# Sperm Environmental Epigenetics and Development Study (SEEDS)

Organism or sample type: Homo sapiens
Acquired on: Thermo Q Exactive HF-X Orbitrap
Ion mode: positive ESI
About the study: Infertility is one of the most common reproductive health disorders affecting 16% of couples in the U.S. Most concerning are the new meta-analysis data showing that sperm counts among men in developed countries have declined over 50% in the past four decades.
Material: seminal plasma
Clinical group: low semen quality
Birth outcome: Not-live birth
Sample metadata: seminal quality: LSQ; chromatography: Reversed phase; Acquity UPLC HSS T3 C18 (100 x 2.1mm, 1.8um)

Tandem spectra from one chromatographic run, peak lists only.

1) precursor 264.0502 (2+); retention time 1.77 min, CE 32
mz: [132.102,86.097,133.105,168.992,133.050,150.982,87.100,113.035,57.034,281.020,85.028,115.039,187.003,223.003,198.028]
abundance: [1.000,0.723,0.120,0.109,0.077,0.072,0.070,0.058,0.055,0.055,0.053,0.043,0.042,0.041,0.041]

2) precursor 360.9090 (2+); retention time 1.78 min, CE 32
mz: [204.033,84.081,86.096,110.072,129.102,88.039,84.044,106.051,341.649,205.035,315.125,316.043,158.844,56.049,195.088,70.029,171.070]
abundance: [1.000,0.584,0.508,0.457,0.378,0.246,0.217,0.198,0.184,0.167,0.147,0.122,0.116,0.112,0.108,0.103,0.091]

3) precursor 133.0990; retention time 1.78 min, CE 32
mz: [87.100,86.097,70.073]
abundance: [1.000,0.233,0.097]

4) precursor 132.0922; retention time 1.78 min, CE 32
mz: [86.096,69.070]
abundance: [1.000,0.090]

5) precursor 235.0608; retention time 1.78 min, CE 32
mz: [235.061,193.015,70.065,175.004]
abundance: [1.000,0.019,0.010,0.010]

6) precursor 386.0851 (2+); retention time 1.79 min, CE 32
mz: [216.087,86.097,142.072,248.995,357.540,284.103]
abundance: [1.000,0.960,0.754,0.736,0.735,0.625]

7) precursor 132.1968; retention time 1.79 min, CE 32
mz: [86.097,69.070,87.100]
abundance: [1.000,0.087,0.048]

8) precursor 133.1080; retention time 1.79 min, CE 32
mz: [87.100,86.097,70.074]
abundance: [1.000,0.261,0.059]

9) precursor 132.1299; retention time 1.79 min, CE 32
mz: [86.097,69.070]
abundance: [1.000,0.093]

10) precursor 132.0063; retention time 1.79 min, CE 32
mz: [86.096,69.070]
abundance: [1.000,0.093]

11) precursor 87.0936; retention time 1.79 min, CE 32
mz: [70.073,69.070,58.060,57.058,59.069]
abundance: [1.000,0.124,0.106,0.080,0.057]

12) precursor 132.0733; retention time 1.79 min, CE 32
mz: [86.096,69.070]
abundance: [1.000,0.082]

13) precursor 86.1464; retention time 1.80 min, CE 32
mz: [69.070,57.058,58.065,56.050]
abundance: [1.000,0.240,0.075,0.061]

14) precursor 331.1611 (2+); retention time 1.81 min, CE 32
mz: [129.102,72.081,88.039,373.172,240.134,226.119,239.151,84.081,372.187,390.200,262.140,145.061,173.056,127.050,209.092,134.044,211.107,101.071]
abundance: [1.000,0.947,0.508,0.436,0.412,0.412,0.291,0.271,0.270,0.257,0.253,0.225,0.207,0.172,0.156,0.144,0.108,0.107]

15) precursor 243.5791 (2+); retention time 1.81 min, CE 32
mz: [221.068,221.570,84.045,226.066,243.579,172.560,235.067,104.107,157.555,212.063,148.549,163.555,186.066,102.055]
abundance: [1.000,0.150,0.135,0.133,0.123,0.107,0.102,0.091,0.087,0.073,0.072,0.055,0.054,0.049]

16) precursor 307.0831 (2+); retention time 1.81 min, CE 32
mz: [130.050,84.044,231.044,355.075,177.033,86.096,235.020,179.049,76.039,243.044,257.077,162.023,275.567,131.046,70.065,209.005,307.079,298.570]
abundance: [1.000,0.757,0.317,0.236,0.218,0.174,0.172,0.162,0.150,0.108,0.088,0.083,0.078,0.077,0.066,0.057,0.053,0.053]

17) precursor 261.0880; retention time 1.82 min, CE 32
mz: [261.088,157.135,160.035,136.076,116.070,217.057,246.977,86.096,84.080,216.032,210.935,171.013,71.997]
abundance: [1.000,0.048,0.043,0.038,0.038,0.035,0.032,0.028,0.027,0.027,0.018,0.017,0.014]

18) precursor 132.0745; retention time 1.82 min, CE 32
mz: [86.096,69.070]
abundance: [1.000,0.089]

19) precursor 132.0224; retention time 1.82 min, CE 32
mz: [86.096,69.070]
abundance: [1.000,0.090]

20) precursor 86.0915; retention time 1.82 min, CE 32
mz: [69.070,57.058,58.065,56.050]
abundance: [1.000,0.241,0.104,0.095]

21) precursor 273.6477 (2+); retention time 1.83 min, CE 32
mz: [129.102,70.029,72.081,258.144,226.120,431.264,84.081,147.113,145.061,257.161,130.087,173.056,101.071,157.097,240.134,275.169,374.238,74.024]
abundance: [1.000,0.826,0.597,0.562,0.421,0.412,0.388,0.291,0.257,0.233,0.226,0.216,0.183,0.179,0.166,0.160,0.139,0.132]

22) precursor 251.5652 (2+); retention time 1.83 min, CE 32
mz: [229.055,102.055,84.045,72.081,328.059,88.039,220.049,356.054,208.980,59.037,229.557,155.043,226.990,162.044,70.029,205.044,85.029,311.035]
abundance: [1.000,0.816,0.511,0.385,0.314,0.304,0.216,0.163,0.153,0.146,0.136,0.134,0.133,0.129,0.120,0.112,0.109,0.105]

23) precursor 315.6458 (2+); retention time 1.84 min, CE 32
mz: [70.065,116.071,498.195,497.214,84.045,383.167,112.087,185.165,226.598,426.211,114.091,102.055,196.096,499.191,469.214,249.604,515.223,516.215]
abundance: [1.000,0.472,0.356,0.226,0.145,0.132,0.082,0.079,0.073,0.069,0.069,0.063,0.058,0.053,0.052,0.052,0.044,0.043]

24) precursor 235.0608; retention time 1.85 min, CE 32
mz: [235.061,193.013]
abundance: [1.000,0.010]

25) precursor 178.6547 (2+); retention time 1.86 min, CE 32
mz: [144.102,112.112,98.097,161.013,84.960,105.935,118.943,159.946,129.139,90.948,132.957,85.076,72.937,136.954,104.963,102.949,133.018,123.946]
abundance: [1.000,0.894,0.520,0.486,0.469,0.433,0.421,0.377,0.306,0.281,0.253,0.251,0.242,0.220,0.215,0.172,0.167,0.160]

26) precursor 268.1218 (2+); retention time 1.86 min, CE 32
mz: [136.062,187.108,215.102,106.050,60.045,286.103,152.071,88.040,84.045,127.087,199.073,72.081,210.083,189.523,233.085,253.880,126.055,130.982]
abundance: [1.000,0.745,0.197,0.196,0.192,0.184,0.169,0.151,0.146,0.142,0.140,0.103,0.103,0.102,0.084,0.075,0.067,0.064]

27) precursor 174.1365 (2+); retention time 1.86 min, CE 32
mz: [139.003,160.014,157.013,111.008,100.991,84.960,165.008,145.966,112.112,146.996,129.018,98.096,177.957,128.986,117.966,161.012,81.945,128.107]
abundance: [1.000,0.438,0.298,0.256,0.255,0.242,0.225,0.172,0.158,0.143,0.142,0.120,0.119,0.106,0.105,0.094,0.086,0.083]

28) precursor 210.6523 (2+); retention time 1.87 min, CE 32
mz: [208.097,112.112,162.091,129.139,228.998,165.055,85.076,84.081,202.139,72.081,144.998,196.920,136.076,58.065,98.594,151.087,164.106,209.100]
abundance: [1.000,0.913,0.390,0.322,0.257,0.239,0.225,0.141,0.132,0.122,0.121,0.120,0.106,0.103,0.092,0.086,0.085,0.082]

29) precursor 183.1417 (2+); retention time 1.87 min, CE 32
mz: [137.079,166.058,124.048,148.048,120.053,136.076,123.044,69.034,112.112]
abundance: [1.000,0.641,0.244,0.191,0.156,0.134,0.081,0.076,0.065]

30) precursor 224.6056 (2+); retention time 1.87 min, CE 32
mz: [227.041,208.033,228.022,207.032,229.008,209.027,210.012,206.103]
abundance: [1.000,0.183,0.161,0.125,0.117,0.085,0.065,0.044]

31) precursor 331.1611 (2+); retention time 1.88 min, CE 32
mz: [129.102,72.081,88.039,373.173,226.119,240.134,372.188,239.150,262.141,145.061,390.200,84.081,173.056,127.051,209.092,134.044,101.071,85.040]
abundance: [1.000,0.853,0.474,0.445,0.347,0.332,0.240,0.238,0.215,0.204,0.200,0.194,0.186,0.135,0.135,0.116,0.110,0.102]

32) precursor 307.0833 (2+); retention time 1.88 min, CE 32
mz: [130.050,84.045,231.043,177.033,355.074,235.021,76.040,179.049,70.065,243.043,131.045,275.566,257.077,162.021,298.572,211.021,307.085,209.006]
abundance: [1.000,0.767,0.359,0.251,0.245,0.160,0.158,0.146,0.134,0.120,0.117,0.091,0.085,0.076,0.074,0.068,0.063,0.054]

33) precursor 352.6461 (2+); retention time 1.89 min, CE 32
mz: [70.065,203.103,133.061,88.040,244.094,84.044,185.092,106.050,502.188,60.045,227.065,226.082,286.125,110.071,346.519,129.102,277.616,196.921]
abundance: [1.000,0.343,0.291,0.205,0.198,0.117,0.116,0.088,0.084,0.080,0.072,0.068,0.066,0.062,0.059,0.057,0.055,0.055]

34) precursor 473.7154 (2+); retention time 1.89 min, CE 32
mz: [133.061,129.102,244.093,703.337,88.039,445.241,227.066,186.124,70.065,456.198,473.713,261.155,532.273,84.081,226.080,704.338,348.189,456.690]
abundance: [1.000,0.709,0.583,0.519,0.462,0.381,0.298,0.238,0.210,0.206,0.165,0.155,0.154,0.152,0.138,0.135,0.132,0.130]

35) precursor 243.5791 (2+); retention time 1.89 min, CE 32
mz: [221.069,227.067,129.066,104.107,226.068,87.055,181.060,229.000,84.044,221.568,83.060,243.578,195.074,172.560,84.081,225.087,235.068,129.101]
abundance: [1.000,0.700,0.568,0.475,0.233,0.188,0.181,0.171,0.154,0.135,0.118,0.114,0.112,0.111,0.100,0.091,0.086,0.085]

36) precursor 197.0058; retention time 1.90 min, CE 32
mz: [197.003,130.983,103.528,122.515]
abundance: [1.000,0.744,0.636,0.541]

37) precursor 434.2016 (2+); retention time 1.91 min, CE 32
mz: [434.201,129.102,110.071,84.081,425.196,240.136,360.681,321.159,425.695,257.125,355.160,239.114,84.044,374.672,221.104,383.679,222.123,352.165]
abundance: [1.000,0.562,0.488,0.216,0.175,0.127,0.113,0.110,0.109,0.101,0.100,0.091,0.088,0.085,0.075,0.068,0.064,0.061]

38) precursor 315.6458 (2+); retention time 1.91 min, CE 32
mz: [196.095,143.031,70.065,86.096,298.125,185.165,114.092,116.071,498.201]
abundance: [1.000,0.195,0.095,0.094,0.083,0.069,0.069,0.058,0.041]

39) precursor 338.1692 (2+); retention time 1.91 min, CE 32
mz: [84.044,258.145,72.081,129.102,355.161,147.113,84.081,130.086,257.160,102.055,275.170,101.071,227.066,431.260,181.061,240.134,284.088,218.073]
abundance: [1.000,0.970,0.806,0.803,0.616,0.603,0.404,0.392,0.273,0.262,0.257,0.230,0.198,0.196,0.193,0.176,0.161,0.131]

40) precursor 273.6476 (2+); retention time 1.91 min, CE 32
mz: [227.025,229.041,84.081,156.947,263.047,185.950,129.102,86.096,157.954,169.955,130.087,245.036,228.026,142.969,258.147,70.029,204.033,72.081]
abundance: [1.000,0.554,0.535,0.470,0.400,0.348,0.346,0.335,0.304,0.287,0.274,0.267,0.223,0.219,0.215,0.205,0.195,0.192]

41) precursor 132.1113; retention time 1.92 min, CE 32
mz: [86.096]
abundance: [1.000]

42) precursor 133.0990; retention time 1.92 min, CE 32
mz: [87.100,86.096]
abundance: [1.000,0.216]

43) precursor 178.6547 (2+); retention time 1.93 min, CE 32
mz: [105.935,118.943,144.102,159.945,132.958,161.012,112.112,90.948,84.960,104.963,136.954,88.021,123.945,102.948,72.937,163.941,55.935,98.096]
abundance: [1.000,0.991,0.897,0.796,0.718,0.711,0.651,0.592,0.591,0.465,0.462,0.433,0.421,0.405,0.389,0.368,0.367,0.335]

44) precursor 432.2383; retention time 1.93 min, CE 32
mz: [319.154,301.144,206.070,188.060,170.049,171.034]
abundance: [1.000,0.585,0.214,0.134,0.080,0.064]

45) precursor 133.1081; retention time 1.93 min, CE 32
mz: [87.100,86.097]
abundance: [1.000,0.297]

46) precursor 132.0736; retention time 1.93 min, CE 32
mz: [86.097]
abundance: [1.000]

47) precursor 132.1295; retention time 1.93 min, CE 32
mz: [86.097]
abundance: [1.000]

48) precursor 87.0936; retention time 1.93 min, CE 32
mz: [69.070,54.006,70.073,53.003]
abundance: [1.000,0.690,0.621,0.382]

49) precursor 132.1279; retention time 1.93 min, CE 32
mz: [86.097]
abundance: [1.000]

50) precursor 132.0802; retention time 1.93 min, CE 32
mz: [86.096]
abundance: [1.000]

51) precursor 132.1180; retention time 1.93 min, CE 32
mz: [86.096]
abundance: [1.000]

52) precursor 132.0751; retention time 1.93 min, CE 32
mz: [86.097]
abundance: [1.000]

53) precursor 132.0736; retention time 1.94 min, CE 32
mz: [86.096]
abundance: [1.000]

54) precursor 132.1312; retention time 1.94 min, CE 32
mz: [86.097]
abundance: [1.000]

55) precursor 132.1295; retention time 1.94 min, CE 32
mz: [86.097]
abundance: [1.000]

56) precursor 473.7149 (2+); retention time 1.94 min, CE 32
mz: [133.061,129.103,703.338,244.093,88.040,445.241,227.067,186.124,70.065,456.194,261.158,176.066,84.081,456.698,532.268,473.720,704.333,209.054]
abundance: [1.000,0.757,0.644,0.552,0.468,0.419,0.336,0.257,0.218,0.185,0.179,0.159,0.159,0.153,0.148,0.146,0.133,0.127]

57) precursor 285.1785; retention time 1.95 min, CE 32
mz: [154.084,268.978,270.973]
abundance: [1.000,0.148,0.069]

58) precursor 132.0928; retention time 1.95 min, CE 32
mz: [86.097]
abundance: [1.000]

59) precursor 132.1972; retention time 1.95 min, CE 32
mz: [86.097]
abundance: [1.000]

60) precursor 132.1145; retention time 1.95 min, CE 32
mz: [86.096]
abundance: [1.000]
